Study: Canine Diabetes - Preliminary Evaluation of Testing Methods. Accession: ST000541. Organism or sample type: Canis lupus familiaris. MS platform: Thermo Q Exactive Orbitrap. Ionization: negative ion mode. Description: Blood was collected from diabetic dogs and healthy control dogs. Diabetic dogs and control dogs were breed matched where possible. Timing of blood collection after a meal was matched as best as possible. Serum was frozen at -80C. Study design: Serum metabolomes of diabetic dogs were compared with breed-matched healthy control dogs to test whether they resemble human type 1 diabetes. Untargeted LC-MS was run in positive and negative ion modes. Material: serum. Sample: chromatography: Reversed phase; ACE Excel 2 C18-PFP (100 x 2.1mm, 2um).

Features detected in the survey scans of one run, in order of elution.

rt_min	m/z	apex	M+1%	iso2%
0.55	118.9986	6.0e5	4	-
0.55	89.0099	1.7e5	-	-
0.55	100.9879	9.3e4	-	-
0.56	188.9128	3.9e5	-	-
0.57	232.9026	3.8e5	-	-
0.57	298.9166	2.7e5	-	-
0.57	322.8978	2.3e5	10	10
0.57	232.9744	1.2e5	-	-
0.57	204.9795	1.1e5	-	-
0.57	150.9627	8.6e4	-	-
0.57	202.9413	5.6e5	-	-
0.57	222.9356	1.1e5	-	-
0.57	257.8191	7.9e4	-	-
0.57	89.0753	9.2e4	-	-
0.58	93.0075	7.5e4	-	-
0.59	256.9550	9.5e4	-	-
0.59	130.9836	1.0e5	17	-
0.60	92.0066	1.7e5	-	-
0.60	208.9169	1.2e5	-	-
0.60	136.9323	8.7e4	-	-
0.60	172.9403	5.9e5	3	-
0.60	168.8361	5.8e5	-	-
0.60	290.9479	4.3e5	15	13
0.60	216.9297	2.6e5	-	-
0.60	302.8982	1.6e5	-	-
0.60	288.9363	1.3e5	19	-
0.60	434.8684	8.7e4	-	-
0.60	346.8877	8.0e4	-	-
0.60	176.8254	7.9e4	-	-
0.60	524.8631	7.7e4	10	-
0.60	164.9271	4.8e5	2	33
0.60	304.9140	3.3e5	-	-
0.60	178.9489	1.1e5	-	-
0.60	148.9495	8.4e4	-	-
0.61	418.9031	3.6e5	10	-
0.61	134.8654	1.4e5	-	-
0.61	89.0104	1.2e5	-	-
0.61	372.9011	1.1e5	-	-
0.61	232.9146	1.0e5	-	-
0.61	136.8721	1.0e5	-	-
0.61	180.8620	9.8e4	-	-
0.61	328.9076	8.6e4	-	-
0.61	134.8752	8.0e4	-	-
0.61	178.8651	7.2e4	-	-
0.61	370.8853	7.2e4	-	-
0.61	240.9278	5.0e5	5	-
0.61	146.9466	2.9e5	-	-
0.61	284.9174	1.9e5	-	-
0.61	440.8857	1.7e5	-	-
0.61	132.8678	1.5e5	-	-
0.61	286.9340	1.2e5	-	-
0.61	224.9506	1.1e5	-	-
0.61	148.9437	1.1e5	-	-
0.61	530.8799	1.1e5	-	-
0.61	352.9052	1.1e5	-	-
0.61	330.9241	1.0e5	-	-
0.61	396.8947	7.9e4	-	-
0.61	204.9569	7.5e4	-	-
0.62	228.9600	5.9e5	7	-
0.62	308.9153	4.3e5	5	-
0.62	376.9030	3.3e5	-	-
0.62	226.9658	3.1e5	12	-
0.62	236.9159	1.7e5	-	-
0.62	164.9568	1.5e5	-	-
0.62	184.9701	1.2e5	-	-
0.62	222.9470	1.0e5	-	-
0.62	123.9020	9.9e4	-	-
0.62	172.9702	9.2e4	-	-
0.62	374.8866	9.2e4	-	-
0.62	84.9902	6.3e5	-	-
0.62	378.9181	5.8e5	6	19
0.62	268.9526	5.7e5	5	-
0.62	514.8938	3.4e5	-	-
0.62	128.9804	3.0e5	-	-
0.62	582.8849	2.2e5	-	-
0.62	362.9405	2.1e5	23	-
0.62	444.8912	2.0e5	-	-
0.62	178.9572	1.9e5	-	-
0.62	294.9531	1.8e5	21	18
0.62	340.9368	1.5e5	-	-
0.62	430.9286	8.3e4	-	-
0.62	244.9288	8.1e4	-	-
0.62	470.9260	7.7e4	-	-
0.62	536.8964	6.2e5	13	-
0.62	358.9221	5.7e5	7	10
0.62	380.9042	5.2e5	7	-
0.62	334.9244	5.2e5	9	-
0.62	448.8910	4.2e5	10	-
0.62	402.9111	2.8e5	6	-
0.62	114.9361	2.5e5	-	-
0.62	292.9508	1.8e5	-	-
0.62	378.8884	1.0e5	-	-
0.62	854.8199	8.9e4	-	-
0.62	784.8313	8.6e4	-	-
0.62	394.8909	8.2e4	-	-
0.62	582.8457	7.6e4	-	-
0.62	199.9811	7.2e4	-	-
0.63	648.8754	6.4e5	12	26
0.63	516.8777	3.5e5	29	-
0.63	584.8655	3.1e5	45	-
0.63	652.8537	2.9e5	55	-
0.63	720.8431	2.6e5	-	-
0.63	446.8751	2.2e5	17	-
0.63	336.9410	1.1e5	-	-
0.63	116.9344	1.1e5	-	-
0.63	155.9914	1.0e5	-	-
0.63	760.8506	1.0e5	-	-
0.63	692.8427	9.4e4	-	-
0.63	787.8411	9.3e4	-	-
0.63	583.8556	8.1e4	-	-
0.63	211.9811	7.9e4	-	-
0.63	618.8606	7.7e4	-	-
0.63	654.8692	6.2e5	44	-
0.63	926.8200	2.8e5	64	-
0.63	856.8210	1.9e5	68	-
0.63	721.8554	1.6e5	-	-
0.63	688.8636	1.5e5	-	-
0.63	687.8613	1.5e5	-	-
0.63	789.8453	1.4e5	-	-
0.63	558.8821	1.1e5	-	-
0.63	754.8412	9.5e4	-	-
0.63	782.8346	8.7e4	-	-
0.63	891.8288	8.1e4	87	-
0.63	922.8009	8.1e4	-	-
0.63	804.8117	7.2e4	-	-
0.63	722.8568	5.2e5	67	-
0.63	858.8319	4.3e5	-	-
0.63	689.8721	2.5e5	-	-
0.63	788.8314	2.3e5	-	-
0.63	825.8466	2.2e5	-	-
0.63	620.8761	1.7e5	-	-
0.63	514.8617	1.5e5	45	-
0.63	823.8421	1.4e5	80	-
0.63	756.8508	1.3e5	46	-
0.63	924.8069	1.3e5	82	-
0.63	490.8655	1.2e5	-	-
0.63	551.8800	9.6e4	-	-
0.63	140.9806	8.3e4	-	-
0.63	822.8334	8.1e4	-	-
0.63	602.8453	8.0e4	-	-
0.63	855.8256	7.7e4	-	-
0.63	445.8685	7.3e4	-	-
0.64	757.8592	2.9e5	-	-
0.64	621.8829	1.6e5	-	-
0.64	658.8914	1.6e5	-	-
0.64	755.8530	1.3e5	-	-
0.64	893.8338	1.3e5	56	-
0.64	383.9236	1.1e5	-	-
0.64	970.8146	1.1e5	-	-
0.64	994.8064	9.9e4	55	-
0.64	961.8201	8.4e4	68	-
0.64	790.8449	4.6e5	69	-
0.64	996.8227	2.8e5	19	-
0.64	860.3411	8.6e4	-	-
0.64	826.3492	8.4e4	-	-
0.64	724.3665	8.4e4	-	-
0.64	859.8392	2.5e5	-	-
0.64	691.3806	2.3e5	42	-
0.64	732.8621	2.0e5	-	-
0.64	929.3357	2.0e5	94	-
0.64	902.8287	1.5e5	31	-
0.64	657.3866	1.4e5	-	-
0.64	519.8991	1.4e5	-	-
0.64	451.9121	1.0e5	-	-
0.64	670.8520	8.1e4	-	-
0.64	664.8724	7.8e4	-	-
0.64	928.3290	7.6e4	-	-
0.65	962.8281	3.7e5	-	-
0.65	759.3679	3.6e5	-	-
0.65	725.3740	3.2e5	138	-
0.65	827.3552	3.0e5	-	-
0.65	861.3491	2.5e5	110	-
0.65	834.8415	2.4e5	31	-
0.65	622.8913	2.4e5	-	-
0.65	800.8477	2.4e5	-	-
0.65	868.8349	1.9e5	-	-
0.65	936.8212	1.2e5	-	-
0.65	792.3549	1.1e5	-	-
0.65	758.3603	9.9e4	-	-
0.65	388.8753	9.5e4	-	-
0.65	944.8098	8.5e4	-	-
0.65	662.8410	5.6e5	-	-
0.65	730.8284	5.5e5	-	-
0.65	400.9090	5.2e5	-	-
0.65	332.9217	5.2e5	-	-
0.65	866.8040	5.0e5	-	-
0.65	798.8159	5.0e5	-	-
0.65	604.8716	4.7e5	13	13
0.65	672.8593	4.0e5	16	17
0.65	727.8493	3.8e5	-	-
0.65	761.8445	3.7e5	18	-
0.65	264.9342	3.7e5	-	-
0.65	934.7911	3.6e5	-	-
0.65	795.8372	3.3e5	-	-
0.65	793.3610	3.2e5	96	-
0.65	740.8461	3.1e5	-	-
0.65	693.8563	2.7e5	18	16
0.65	766.8538	2.6e5	-	-
0.65	829.8319	2.4e5	28	-
0.65	808.8343	2.3e5	8	-
